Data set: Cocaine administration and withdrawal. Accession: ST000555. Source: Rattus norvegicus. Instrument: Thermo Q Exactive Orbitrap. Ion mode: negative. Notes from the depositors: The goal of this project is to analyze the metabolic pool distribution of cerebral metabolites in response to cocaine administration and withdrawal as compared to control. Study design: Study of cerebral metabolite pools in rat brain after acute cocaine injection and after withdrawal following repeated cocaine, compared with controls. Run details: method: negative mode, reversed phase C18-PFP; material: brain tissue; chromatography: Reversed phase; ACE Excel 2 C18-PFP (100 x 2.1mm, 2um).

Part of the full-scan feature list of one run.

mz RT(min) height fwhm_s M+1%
357.3 5.97 6.9e3 6 -
516.1 5.97 6.7e3 2 -
999.4 5.98 1.2e4 5 -
423.3 5.98 1.1e4 3 42
413.1 5.98 1.0e4 4 -
643.7 5.98 1.0e4 3 -
984.8 5.98 9.2e3 4 -
336.4 5.98 8.9e3 6 -
764.6 5.98 7.3e3 6 -
123.1 5.98 6.5e3 6 -
676.6 5.98 6.5e3 2 -
767.6 5.98 6.4e3 7 -
849.4 5.98 3.9e4 13 -
981.6 5.98 1.2e4 5 -
712.7 5.98 8.8e3 5 -
974.9 5.98 8.8e3 4 -
419.8 5.99 2.9e4 2 -
299.3 5.99 2.5e4 2 -
395.3 5.99 2.4e4 2 -
828.8 5.99 1.6e4 7 -
356.5 5.99 1.4e4 4 -
282.5 5.99 1.4e4 9 -
986.0 5.99 1.2e4 4 -
994.0 5.99 1.2e4 3 -
932.6 5.99 1.0e4 10 -
406.5 5.99 9.9e3 3 -
441.3 5.99 9.4e3 8 -
300.5 5.99 9.3e3 3 -
563.7 5.99 9.0e3 10 -
691.4 5.99 8.7e3 5 -
781.7 5.99 8.7e3 3 -
995.9 5.99 7.8e3 4 -
250.7 5.99 6.7e3 8 -
355.4 6.00 2.7e4 3 -
518.5 6.00 2.3e4 14 -
900.8 6.00 2.3e4 3 -
630.8 6.00 1.6e4 3 -
925.0 6.00 1.3e4 7 81
930.4 6.00 1.1e4 5 -
842.9 6.00 1.1e4 2 -
952.3 6.00 1.0e4 7 -
743.6 6.00 1.0e4 6 -
407.5 6.00 9.9e3 3 -
771.8 6.00 9.7e3 5 -
681.6 6.00 9.6e3 6 -
348.5 6.00 8.0e3 7 -
956.4 6.00 2.7e4 8 -
408.6 6.00 2.2e4 3 -
945.2 6.00 1.6e4 3 -
944.5 6.00 1.6e4 7 -
421.3 6.00 1.4e4 2 -
907.5 6.00 8.1e3 3 -
187.1 6.00 7.1e3 6 -
591.6 6.00 6.7e3 16 -
964.4 6.01 2.2e4 7 -
595.4 6.01 2.1e4 3 -
916.6 6.01 1.8e4 4 -
253.3 6.01 1.7e4 3 -
969.2 6.01 1.4e4 3 -
937.9 6.01 1.3e4 4 -
794.4 6.01 1.1e4 3 -
934.4 6.01 9.5e3 3 -
908.0 6.01 9.5e3 3 -
411.4 6.01 8.3e3 5 -
704.4 6.01 8.0e3 3 -
820.8 6.01 6.4e3 3 -
427.8 6.02 3.2e4 5 -
384.4 6.02 3.2e4 4 -
538.5 6.02 2.2e4 4 43
665.9 6.02 2.2e4 2 50
759.0 6.02 2.0e4 3 -
963.8 6.02 1.4e4 3 -
452.4 6.02 1.4e4 3 46
928.3 6.02 1.0e4 2 -
425.3 6.02 9.5e3 8 -
498.3 6.02 9.5e3 4 -
817.8 6.02 9.4e3 5 -
604.6 6.02 8.7e3 5 -
609.4 6.02 7.8e3 6 -
675.8 6.02 7.8e3 3 -
620.7 6.03 3.3e4 30 -
978.7 6.03 2.8e4 8 -
897.1 6.03 2.8e4 13 -
426.7 6.03 2.8e4 3 -
846.7 6.03 2.8e4 6 -
352.3 6.03 2.0e4 2 -
435.4 6.03 1.7e4 2 -
692.3 6.03 1.6e4 5 -
821.8 6.03 1.5e4 6 -
382.7 6.03 1.5e4 4 -
688.8 6.03 1.5e4 4 -
687.6 6.03 1.5e4 5 -
805.6 6.03 1.0e4 3 -
370.5 6.03 1.0e4 3 -
604.8 6.03 1.0e4 26 -
603.7 6.03 1.0e4 3 -
985.5 6.03 8.6e3 3 -
616.6 6.03 7.2e3 3 -
792.5 6.03 6.5e3 3 -
225.1 6.03 6.1e3 3 -
800.6 6.03 5.9e3 3 -
840.4 6.03 5.8e3 3 -
395.7 6.03 2.7e4 3 -
892.4 6.03 1.9e4 6 62
383.0 6.03 1.9e4 3 -
795.1 6.03 1.6e4 2 80
823.0 6.03 1.6e4 4 -
997.4 6.03 1.3e4 3 -
960.9 6.03 1.3e4 3 -
931.3 6.03 8.4e3 2 -
744.3 6.03 8.0e3 4 -
639.4 6.03 7.5e3 5 -
745.3 6.03 7.3e3 3 -
798.6 6.03 7.0e3 3 -
537.5 6.03 6.5e3 4 -
310.6 6.04 1.7e4 5 -
371.0 6.04 1.0e4 3 -
360.4 6.04 8.3e3 9 31
816.8 6.04 7.1e3 3 -
754.5 6.04 6.5e3 2 -
915.8 6.05 2.4e4 3 -
658.9 6.05 2.2e4 6 -
730.1 6.05 2.0e4 2 -
899.3 6.05 1.9e4 14 -
881.4 6.05 1.7e4 7 -
394.4 6.05 1.3e4 7 -
750.9 6.05 7.3e3 4 -
501.0 6.05 7.0e3 5 -
950.0 6.05 6.9e3 5 -
707.5 6.05 5.8e3 5 -
979.0 6.05 3.1e4 3 -
393.4 6.05 2.9e4 7 -
325.4 6.05 2.8e4 3 -
807.9 6.05 2.1e4 5 -
941.9 6.05 2.0e4 3 -
844.5 6.05 1.4e4 13 -
929.4 6.05 1.2e4 7 -
818.5 6.05 9.9e3 8 -
783.7 6.05 7.1e3 3 -
805.2 6.05 6.8e3 3 -
701.7 6.05 6.8e3 5 -
493.6 6.05 6.8e3 4 -
785.9 6.05 6.6e3 5 -
793.8 6.05 6.3e3 2 -
721.8 6.05 5.8e3 4 -
901.4 6.06 3.5e4 17 -
507.6 6.06 2.6e4 4 30
912.2 6.06 1.8e4 5 -
129.0 6.06 1.5e4 31 -
958.0 6.06 1.4e4 5 -
983.0 6.06 1.1e4 5 -
819.7 6.06 9.9e3 5 61
939.2 6.06 9.7e3 4 -
770.8 6.06 8.8e3 7 -
364.4 6.06 8.3e3 4 -
786.8 6.06 7.5e3 5 -
607.6 6.06 7.5e3 3 -
992.0 6.06 7.2e3 4 -
327.4 6.06 7.0e3 5 -
392.5 6.07 2.2e4 11 -
972.3 6.07 1.4e4 4 -
904.2 6.07 1.3e4 13 -
966.5 6.07 1.2e4 5 -
710.5 6.07 1.0e4 5 -
928.6 6.07 9.6e3 3 -
657.6 6.07 8.3e3 7 -
839.5 6.07 6.8e3 7 -
841.8 6.07 6.8e3 6 -
885.5 6.08 2.2e4 8 -
447.5 6.08 1.8e4 3 -
710.7 6.08 1.2e4 3 -
159.0 6.08 9.1e3 4 -
684.8 6.08 7.3e3 12 -
817.5 6.08 6.1e3 6 -
605.8 6.08 5.8e3 2 -
879.5 6.09 2.9e4 6 -
329.3 6.09 2.9e4 3 -
981.1 6.09 2.2e4 2 -
913.9 6.09 2.1e4 9 -
402.7 6.09 1.6e4 2 -
934.0 6.09 1.3e4 5 -
822.2 6.09 1.3e4 3 -
871.1 6.09 1.2e4 4 -
922.0 6.09 1.0e4 6 86
343.3 6.09 9.9e3 4 -
668.6 6.09 9.5e3 8 -
713.4 6.09 9.2e3 5 -
984.1 6.09 9.2e3 5 -
821.2 6.09 8.9e3 4 -
689.6 6.09 8.9e3 3 -
938.3 6.09 8.0e3 5 -
921.0 6.09 6.4e3 5 -
251.1 6.09 6.3e3 5 -
483.2 6.09 5.8e3 4 -
958.8 6.09 1.9e4 13 -
910.3 6.09 1.9e4 8 -
637.7 6.09 1.2e4 4 -
942.7 6.09 1.1e4 3 -
676.8 6.09 8.3e3 8 -
905.2 6.09 8.0e3 4 -
